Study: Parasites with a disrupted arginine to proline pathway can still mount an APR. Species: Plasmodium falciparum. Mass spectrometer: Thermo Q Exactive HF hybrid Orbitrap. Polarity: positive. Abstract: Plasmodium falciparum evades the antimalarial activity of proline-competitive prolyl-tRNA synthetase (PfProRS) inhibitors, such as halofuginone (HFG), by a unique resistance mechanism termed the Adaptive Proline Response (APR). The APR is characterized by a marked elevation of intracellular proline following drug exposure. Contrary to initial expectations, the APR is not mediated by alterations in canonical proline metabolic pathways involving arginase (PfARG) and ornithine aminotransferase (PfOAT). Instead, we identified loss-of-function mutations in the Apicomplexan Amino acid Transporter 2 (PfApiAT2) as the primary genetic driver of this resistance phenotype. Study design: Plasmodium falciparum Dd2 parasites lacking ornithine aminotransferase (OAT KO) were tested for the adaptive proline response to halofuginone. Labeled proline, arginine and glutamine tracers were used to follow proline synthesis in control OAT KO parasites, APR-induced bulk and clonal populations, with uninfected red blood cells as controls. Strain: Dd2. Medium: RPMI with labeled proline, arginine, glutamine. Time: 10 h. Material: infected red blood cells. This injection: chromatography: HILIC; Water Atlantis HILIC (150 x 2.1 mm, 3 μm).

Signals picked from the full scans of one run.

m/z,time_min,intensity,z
125.986,9.58,3.1e6,-
309.165,9.58,1.9e6,1
527.251,9.58,1.8e6,1
85.084,9.58,1.3e6,-
331.147,9.58,1.2e6,-
331.164,9.58,6.7e5,1
315.199,9.58,4.7e5,-
192.080,9.58,4.6e5,-
231.065,9.58,1.7e6,1
101.107,9.58,7.1e5,-
440.198,9.58,6.7e5,2
196.170,9.59,3.9e6,-
102.091,9.59,5.5e5,-
170.098,9.60,1.4e6,-
118.086,9.61,2.2e6,-
147.116,9.61,2.0e6,-
74.096,9.62,1.4e6,-
90.104,9.62,1.1e6,-
117.087,9.63,3.7e6,1
100.076,9.63,3.5e6,-
147.110,9.63,1.1e6,-
117.074,9.63,8.5e5,-
74.096,9.63,1.6e6,-
196.170,9.64,3.9e6,-
229.154,9.64,2.0e6,1
157.079,9.64,1.0e6,-
163.133,9.64,6.0e5,-
123.055,9.64,4.6e5,-
203.150,9.64,9.3e5,1
216.085,9.65,1.5e6,-
125.986,9.66,3.0e6,-
142.026,9.66,5.9e5,-
100.075,9.66,3.7e6,-
118.086,9.66,2.3e6,-
117.087,9.66,2.1e6,-
74.096,9.67,1.5e6,-
124.087,9.68,7.2e5,-
163.133,9.68,6.4e5,-
125.986,9.69,2.8e6,-
129.102,9.70,5.2e5,-
118.071,9.70,3.5e6,-
158.027,9.70,2.0e6,-
89.107,9.71,3.7e6,-
141.000,9.72,8.1e5,-
118.065,9.72,7.5e5,-
129.102,9.72,4.3e5,-
178.123,9.72,4.8e5,-
74.096,9.72,1.5e6,-
73.078,9.72,5.0e5,-
196.170,9.73,4.0e6,-
125.986,9.73,2.8e6,-
117.087,9.73,1.1e6,-
148.116,9.73,1.0e6,-
124.087,9.73,7.2e5,-
130.159,9.73,6.9e5,-
100.075,9.73,3.6e6,-
144.982,9.73,7.0e5,-
158.027,9.74,2.7e6,-
216.085,9.74,1.6e6,-
141.000,9.74,8.9e5,-
169.095,9.75,9.3e5,-
234.181,9.75,6.0e5,-
144.102,9.75,5.4e5,-
84.960,9.75,9.7e5,-
84.081,9.76,9.2e5,-
144.982,9.76,6.7e5,-
144.048,9.76,4.9e5,-
73.078,9.76,4.8e5,-
130.086,9.76,3.2e6,-
89.107,9.76,3.0e6,-
122.071,9.76,2.4e6,-
74.096,9.76,1.6e6,-
130.159,9.77,7.0e5,-
144.102,9.77,6.7e5,1
133.097,9.78,9.4e5,-
84.960,9.78,9.2e5,-
199.189,9.78,6.8e5,-
169.095,9.78,6.5e5,-
124.087,9.78,7.3e5,-
172.133,9.79,7.3e5,-
144.102,9.79,6.5e5,-
116.071,9.79,6.4e5,-
118.071,9.79,9.8e5,-
141.000,9.79,9.0e5,-
84.081,9.79,6.8e5,-
117.087,9.79,5.4e5,-
123.055,9.79,4.0e5,-
196.170,9.80,4.0e6,-
167.013,9.80,1.5e6,-
175.119,9.80,5.0e5,-
171.149,9.80,3.9e5,-
102.128,9.80,3.9e5,-
118.065,9.80,7.5e5,-
234.181,9.81,2.7e6,-
84.960,9.81,9.8e5,-
199.188,9.81,8.1e5,-
144.048,9.81,3.6e6,1
130.159,9.82,7.2e5,-
144.982,9.82,7.0e5,-
266.108,9.82,6.4e5,-
118.065,9.82,7.6e5,-
89.107,9.82,2.3e6,-
141.000,9.82,8.0e5,-
158.027,9.83,2.4e6,-
118.071,9.83,5.5e5,-
194.154,9.84,4.2e5,-
161.128,9.85,4.6e5,-
89.107,9.85,2.2e6,-
124.087,9.86,7.3e5,1
130.159,9.86,7.2e5,-
146.165,9.86,3.9e5,-
158.027,9.87,2.0e6,-
142.026,9.87,4.3e5,-
161.128,9.87,6.6e5,1
174.160,9.88,3.3e6,1
118.065,9.88,7.5e5,-
194.154,9.88,4.3e5,-
167.013,9.88,1.1e6,-
196.169,9.89,4.2e6,1
125.986,9.90,2.5e6,-
189.171,9.90,8.9e5,1
84.960,9.90,8.5e5,-
189.179,9.90,8.1e5,1
144.982,9.90,6.6e5,-
196.169,9.91,4.3e6,1
118.065,9.91,7.9e5,-
205.150,9.91,5.8e5,1
194.154,9.91,4.5e5,-
100.075,9.91,3.7e6,-
147.113,9.91,3.4e6,-
247.166,9.91,6.9e5,-
72.081,9.92,4.0e6,-
118.086,9.92,1.6e6,-
199.188,9.92,8.4e5,-
172.133,9.92,6.9e5,-
204.153,9.92,1.6e6,1
130.159,9.92,7.1e5,-
144.982,9.92,5.9e5,-
167.013,9.93,1.4e6,-
84.960,9.93,7.5e5,-
118.071,9.93,4.0e5,-
158.027,9.93,2.0e6,-
89.107,9.94,1.6e6,-
118.086,9.94,1.6e6,-
197.173,9.94,5.7e5,1
158.027,9.95,1.7e6,-
74.096,9.95,1.5e6,-
199.189,9.95,6.8e5,1
194.154,9.95,4.5e5,-
167.013,9.96,1.2e6,-
163.133,9.96,6.1e5,-
172.133,9.96,6.7e5,-
118.065,9.97,7.8e5,1
72.081,9.97,3.2e6,-
74.096,9.97,1.5e6,-
144.982,9.97,6.1e5,-
171.149,9.97,5.5e5,-
141.000,9.99,8.2e5,-
89.107,9.99,1.3e6,-
125.986,10.00,2.4e6,-
147.113,10.00,1.9e6,-
130.159,10.00,7.3e5,-
197.173,10.00,5.6e5,1
171.149,10.00,5.1e5,-
158.027,10.01,2.4e6,-
216.085,10.01,1.5e6,-
231.116,10.01,1.1e6,-
118.065,10.01,7.3e5,-
100.075,10.01,3.6e6,-
194.154,10.04,4.4e5,-
141.000,10.04,7.8e5,-
163.133,10.04,6.3e5,-
125.986,10.05,2.4e6,-
241.154,10.05,1.3e6,-
89.107,10.05,1.3e6,-
144.982,10.05,6.7e5,-
172.133,10.05,6.6e5,-
74.096,10.05,1.7e6,-
124.087,10.05,7.7e5,-
223.634,10.05,5.0e5,-
100.075,10.06,3.6e6,-
197.173,10.06,5.5e5,-
74.096,10.07,1.4e6,-
124.087,10.07,6.2e5,-
163.133,10.08,5.6e5,-
196.169,10.10,4.1e6,1
125.986,10.10,2.5e6,-
72.081,10.10,2.1e6,-
118.086,10.10,1.5e6,-
124.087,10.10,7.5e5,-
130.159,10.10,7.3e5,-
172.133,10.10,7.1e5,-
144.982,10.10,6.4e5,-
194.154,10.10,4.0e5,-
102.128,10.10,3.9e5,-
163.133,10.10,6.2e5,-
216.085,10.10,1.5e6,-
100.075,10.11,3.7e6,-
147.113,10.11,1.1e6,-
167.013,10.11,1.0e6,-
